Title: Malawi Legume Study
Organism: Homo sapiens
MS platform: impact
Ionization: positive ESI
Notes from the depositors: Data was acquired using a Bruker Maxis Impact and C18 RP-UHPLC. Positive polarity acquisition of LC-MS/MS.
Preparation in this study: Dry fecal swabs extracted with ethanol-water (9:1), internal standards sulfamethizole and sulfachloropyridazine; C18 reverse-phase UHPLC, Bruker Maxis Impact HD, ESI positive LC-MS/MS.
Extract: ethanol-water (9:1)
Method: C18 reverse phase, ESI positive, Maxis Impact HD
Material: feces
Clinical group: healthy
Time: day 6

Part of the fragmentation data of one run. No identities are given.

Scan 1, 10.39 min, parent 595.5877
(90.9768, 23)
(152.9633, 19)
(158.9643, 13)
(195.9695, 25)
(235.9661, 34)
(263.9584, 29)
(331.9388, 32)
(348.9506, 11)
(358.9930, 10)
(362.9266, 19)
(368.9467, 40)
(386.9656, 36)
(436.9344, 12)
(454.9578, 10)
(477.2483, 12)
(504.8820, 12)
(504.9243, 100)
(505.9156, 12)
(506.9312, 11)
(593.3081, 16)
(593.4074, 10)
(593.7291, 13)

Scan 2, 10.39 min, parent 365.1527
(87.0464, 9)
(90.9779, 76)
(110.0402, 9)
(149.1313, 12)
(154.0788, 9)
(158.9619, 27)
(162.9931, 15)
(184.9802, 9)
(209.0881, 13)
(213.9429, 12)
(221.0782, 15)
(226.9529, 100)
(228.9471, 9)
(235.2043, 6)
(296.9968, 9)
(297.0538, 8)
(298.0239, 7)
(298.9961, 8)
(307.2435, 7)
(323.1425, 9)
(363.1339, 17)
(363.2109, 17)

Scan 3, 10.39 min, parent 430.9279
(90.9768, 21)
(107.9681, 7)
(135.0097, 6)
(148.0225, 6)
(151.1106, 5)
(158.9629, 24)
(161.0185, 5)
(170.0370, 5)
(212.1164, 7)
(226.0602, 5)
(226.9513, 100)
(227.9531, 14)
(277.0804, 8)
(295.8958, 6)
(296.0247, 5)
(298.9285, 5)
(322.9847, 5)
(335.1937, 8)
(371.2121, 5)
(428.3225, 6)
(429.1998, 5)
(429.2819, 34)

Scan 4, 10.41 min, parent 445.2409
(83.0873, 5)
(90.9730, 9)
(148.9359, 7)
(170.0309, 9)
(184.8953, 5)
(188.0081, 6)
(190.0601, 6)
(238.1089, 5)
(243.9263, 7)
(244.9300, 7)
(315.0524, 7)
(315.1004, 5)
(331.9506, 10)
(339.1350, 5)
(379.0255, 6)
(399.2408, 15)
(400.2331, 6)
(414.0776, 8)
(419.8580, 6)
(442.8166, 7)
(443.3318, 55)
(445.2422, 100)

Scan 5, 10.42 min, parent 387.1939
(95.0451, 3)
(104.0055, 3)
(106.9663, 4)
(121.9600, 3)
(124.0481, 4)
(148.0078, 5)
(152.0089, 4)
(168.0390, 4)
(168.9858, 5)
(169.0355, 7)
(187.0402, 3)
(191.0154, 8)
(216.0009, 3)
(255.0025, 4)
(255.1192, 3)
(270.9703, 4)
(285.2016, 3)
(341.1835, 9)
(385.1883, 9)
(385.2531, 19)
(385.3025, 6)
(387.1992, 100)

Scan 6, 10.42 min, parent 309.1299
(90.9756, 12)
(98.0586, 6)
(105.0019, 8)
(163.9924, 4)
(170.0273, 6)
(172.9769, 4)
(190.9820, 5)
(195.9622, 7)
(205.1717, 8)
(230.0224, 11)
(237.1100, 9)
(239.7620, 7)
(263.0901, 6)
(266.9877, 7)
(270.2827, 6)
(282.2787, 8)
(307.1557, 24)
(307.3147, 7)
(309.1294, 100)

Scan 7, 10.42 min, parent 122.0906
(80.0528, 100)

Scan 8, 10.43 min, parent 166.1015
(81.0422, 2)
(83.0622, 7)
(84.0459, 6)
(108.0535, 3)
(124.0870, 93)
(125.0834, 8)
(147.0933, 2)
(148.0866, 7)
(149.0717, 3)
(166.0977, 100)

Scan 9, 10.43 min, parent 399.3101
(95.0451, 5)
(104.9930, 5)
(123.0351, 5)
(137.0526, 5)
(148.0087, 5)
(191.0705, 5)
(226.0183, 4)
(228.9445, 5)
(251.0902, 5)
(253.1357, 5)
(261.0378, 6)
(263.9438, 5)
(300.1792, 5)
(312.0152, 5)
(313.0423, 4)
(329.1592, 6)
(380.3216, 5)
(397.0811, 5)
(397.1983, 7)
(397.2494, 12)
(397.2868, 9)
(399.3065, 100)

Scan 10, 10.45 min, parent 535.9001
(90.9771, 4)
(128.9650, 2)
(162.9996, 3)
(190.8338, 3)
(281.2939, 12)
(282.2790, 100)
(283.2838, 18)
(284.2859, 3)
(299.3046, 23)
(300.3061, 3)
(329.9858, 2)
(331.0228, 4)
(331.9422, 2)
(517.5340, 4)

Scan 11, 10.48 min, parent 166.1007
(84.0317, 2)
(107.0109, 3)
(124.0870, 100)
(125.0733, 12)
(138.1003, 2)
(148.0854, 7)
(149.0738, 4)
(166.0985, 95)

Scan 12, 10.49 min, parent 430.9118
(90.9781, 20)
(95.0888, 5)
(158.9661, 18)
(169.9921, 6)
(190.0159, 4)
(191.1339, 3)
(200.9495, 6)
(205.0471, 6)
(226.9498, 100)
(234.0327, 4)
(239.0844, 4)
(241.0574, 4)
(260.0098, 5)
(295.1099, 5)
(298.3399, 5)
(298.9766, 9)
(318.9679, 4)
(362.9296, 12)
(362.9957, 4)
(365.0210, 5)
(428.3109, 11)
(429.2783, 31)

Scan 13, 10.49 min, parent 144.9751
(121.9664, 100)
(122.9687, 3)
(123.9633, 7)
(131.9630, 16)

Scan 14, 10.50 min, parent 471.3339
(90.9772, 14)
(162.9999, 8)
(168.0395, 10)
(170.0280, 9)
(189.0476, 6)
(192.0048, 5)
(200.9582, 7)
(203.0671, 5)
(222.9720, 5)
(233.0423, 7)
(278.1439, 6)
(287.0005, 5)
(322.0462, 6)
(333.0697, 6)
(336.9807, 6)
(337.1103, 11)
(404.9228, 6)
(428.9845, 7)
(444.0345, 5)
(469.1967, 6)
(469.3785, 7)
(471.3304, 100)

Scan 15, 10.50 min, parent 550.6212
(87.0473, 12)
(90.0632, 6)
(104.9667, 6)
(189.0554, 9)
(193.1945, 6)
(251.1826, 7)
(251.9978, 6)
(276.0350, 6)
(280.2676, 10)
(289.1473, 7)
(299.3519, 8)
(300.1617, 6)
(307.1476, 7)
(365.8864, 6)
(368.9469, 6)
(414.9729, 9)
(417.1177, 7)
(489.1697, 6)
(547.3798, 7)
(547.4408, 9)
(548.5144, 10)
(550.6287, 100)

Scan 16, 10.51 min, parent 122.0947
(81.0703, 7)
(122.0971, 100)
